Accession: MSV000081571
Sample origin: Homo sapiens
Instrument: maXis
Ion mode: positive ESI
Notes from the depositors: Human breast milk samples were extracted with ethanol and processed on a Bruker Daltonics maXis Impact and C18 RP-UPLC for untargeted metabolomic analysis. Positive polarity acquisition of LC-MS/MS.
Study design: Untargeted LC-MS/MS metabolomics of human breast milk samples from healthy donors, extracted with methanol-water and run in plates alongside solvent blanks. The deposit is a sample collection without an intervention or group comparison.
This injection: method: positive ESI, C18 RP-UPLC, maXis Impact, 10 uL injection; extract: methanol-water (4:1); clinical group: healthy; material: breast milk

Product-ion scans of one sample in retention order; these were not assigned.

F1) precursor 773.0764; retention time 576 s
MZ | 184.076 | 632.570 | 631.564 | 447.293 | 633.582 | 505.328 | 117.094 | 292.215 | 215.165 | 389.247 | 175.132 | 634.578 | 233.179 | 679.466 | 621.416 | 628.550 | 159.139 | 115.074 | 720.489 | 331.207 | 264.269 | 390.123 | 629.556 | 282.284 | 308.288 | 445.288 | 99.083 | 737.502 | 157.124 | 157.153 | 359.040 | 97.069
Int. | 100 | 20 | 20 | 15 | 11 | 11 | 9 | 8 | 8 | 7 | 7 | 7 | 7 | 7 | 6 | 6 | 6 | 6 | 6 | 6 | 5 | 5 | 5 | 4 | 4 | 4 | 4 | 4 | 4 | 4 | 4 | 4

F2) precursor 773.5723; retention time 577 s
MZ | 184.075 | 631.565 | 632.572 | 447.300 | 175.134 | 633.581 | 115.078 | 389.256 | 679.470 | 621.430 | 233.180 | 619.397 | 329.186 | 629.549 | 630.555 | 407.301 | 563.392 | 561.369 | 291.222 | 231.162 | 388.298 | 680.455 | 506.353 | 505.342 | 175.194 | 117.088 | 371.231 | 260.988 | 112.988 | 634.603 | 173.123 | 215.164 | 624.449 | 118.092 | 661.441 | 173.860
Int. | 100 | 33 | 17 | 14 | 14 | 14 | 13 | 13 | 12 | 11 | 11 | 9 | 9 | 8 | 8 | 8 | 7 | 7 | 6 | 6 | 6 | 5 | 5 | 5 | 5 | 5 | 5 | 5 | 5 | 5 | 4 | 4 | 4 | 4 | 4 | 4

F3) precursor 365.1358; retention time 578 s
MZ | 284.295 | 285.303 | 363.256 | 153.126 | 276.270 | 200.194
Int. | 100 | 15 | 5 | 4 | 4 | 4

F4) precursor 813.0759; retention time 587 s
MZ | 184.074 | 175.131 | 505.359 | 679.476 | 331.211 | 233.178 | 117.090 | 621.425 | 157.121 | 737.499 | 291.218 | 447.301 | 313.199 | 563.377 | 577.509 | 735.484 | 135.112 | 738.504 | 605.549 | 622.422 | 603.413 | 506.330 | 519.436 | 173.140
Int. | 100 | 15 | 14 | 13 | 12 | 12 | 12 | 10 | 10 | 10 | 8 | 8 | 8 | 8 | 6 | 5 | 5 | 5 | 5 | 5 | 5 | 4 | 4 | 4

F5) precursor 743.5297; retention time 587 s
MZ | 605.551 | 601.523 | 603.531 | 606.552 | 602.528 | 604.536 | 184.072 | 265.254 | 267.267 | 117.090
Int. | 100 | 31 | 23 | 21 | 13 | 12 | 10 | 10 | 5 | 5

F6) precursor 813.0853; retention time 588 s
MZ | 184.073 | 117.092 | 447.293 | 175.133 | 505.336 | 564.373 | 389.251 | 563.383 | 506.352 | 503.321 | 157.125 | 737.496 | 679.452 | 176.136 | 445.273 | 331.211 | 158.126 | 313.197 | 186.129 | 207.998 | 233.171 | 777.543 | 558.427 | 159.137 | 621.437 | 387.242 | 390.255 | 796.551 | 85.102 | 561.353 | 738.521 | 749.516 | 504.340 | 576.521 | 512.963 | 794.737
Int. | 100 | 33 | 29 | 28 | 26 | 18 | 16 | 15 | 15 | 14 | 14 | 13 | 12 | 11 | 11 | 10 | 10 | 9 | 9 | 9 | 9 | 9 | 8 | 8 | 7 | 7 | 7 | 7 | 7 | 7 | 7 | 7 | 6 | 6 | 6 | 6

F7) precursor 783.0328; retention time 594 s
MZ | 184.074 | 117.089 | 533.330 | 649.413
Int. | 100 | 6 | 5 | 4

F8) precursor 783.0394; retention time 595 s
MZ | 184.074 | 475.287 | 591.375
Int. | 100 | 6 | 5

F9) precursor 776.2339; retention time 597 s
MZ | 355.072 | 299.064 | 359.029 | 223.065 | 356.071 | 371.103 | 285.012 | 429.095 | 300.065 | 373.092 | 357.070 | 225.045 | 281.050 | 341.020 | 360.030 | 430.088 | 361.025 | 184.075 | 224.065 | 167.055 | 297.082 | 445.127 | 286.009 | 415.034 | 149.044 | 301.059 | 372.103 | 431.091 | 503.109 | 342.030 | 303.022 | 239.095 | 302.059 | 374.086
Int. | 100 | 60 | 45 | 37 | 33 | 28 | 20 | 19 | 17 | 15 | 14 | 13 | 12 | 12 | 11 | 11 | 10 | 9 | 9 | 8 | 8 | 7 | 7 | 6 | 6 | 6 | 5 | 5 | 5 | 5 | 5 | 5 | 5 | 4

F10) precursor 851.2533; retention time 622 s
MZ | 355.070 | 299.064 | 359.028 | 371.102 | 356.069 | 357.068 | 223.066 | 285.012 | 360.033 | 429.090 | 281.048 | 430.088 | 167.052 | 301.056 | 341.017 | 415.042 | 297.087 | 373.087 | 300.065 | 372.094 | 239.095 | 431.091 | 361.025 | 303.012 | 358.064 | 298.080 | 225.052 | 207.033 | 445.126 | 224.062 | 446.123 | 269.001
Int. | 100 | 39 | 28 | 27 | 27 | 23 | 23 | 20 | 18 | 17 | 12 | 11 | 10 | 10 | 10 | 10 | 9 | 9 | 9 | 8 | 8 | 8 | 7 | 6 | 6 | 6 | 5 | 5 | 4 | 4 | 4 | 4

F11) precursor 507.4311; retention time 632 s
MZ | 282.279 | 254.247 | 318.795 | 281.298 | 271.274 | 255.251 | 381.807 | 82.988 | 336.801 | 489.813 | 339.186 | 183.050 | 299.316 | 453.793 | 155.040 | 115.958 | 262.859 | 310.313 | 110.108 | 444.811 | 363.784 | 451.787 | 453.398 | 110.979 | 109.062 | 203.015 | 209.089 | 181.055 | 119.957 | 229.056 | 256.091 | 505.323 | 140.985 | 276.787 | 343.822 | 190.875
Int. | 100 | 71 | 24 | 20 | 20 | 18 | 14 | 14 | 13 | 13 | 12 | 11 | 10 | 9 | 9 | 8 | 8 | 8 | 8 | 8 | 7 | 7 | 7 | 7 | 7 | 7 | 7 | 6 | 6 | 6 | 6 | 6 | 6 | 6 | 6 | 6

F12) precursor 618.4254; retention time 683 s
MZ | 133.084 | 339.283 | 182.017 | 199.033 | 239.127 | 285.316 | 463.841 | 247.203 | 225.093 | 153.979 | 193.126 | 205.109 | 357.221 | 265.248 | 149.098 | 385.754 | 507.272 | 513.295 | 245.911 | 180.978 | 219.141 | 356.202 | 227.933
Int. | 100 | 72 | 53 | 53 | 52 | 51 | 51 | 49 | 48 | 47 | 47 | 46 | 44 | 42 | 42 | 42 | 42 | 42 | 41 | 40 | 40 | 40 | 40
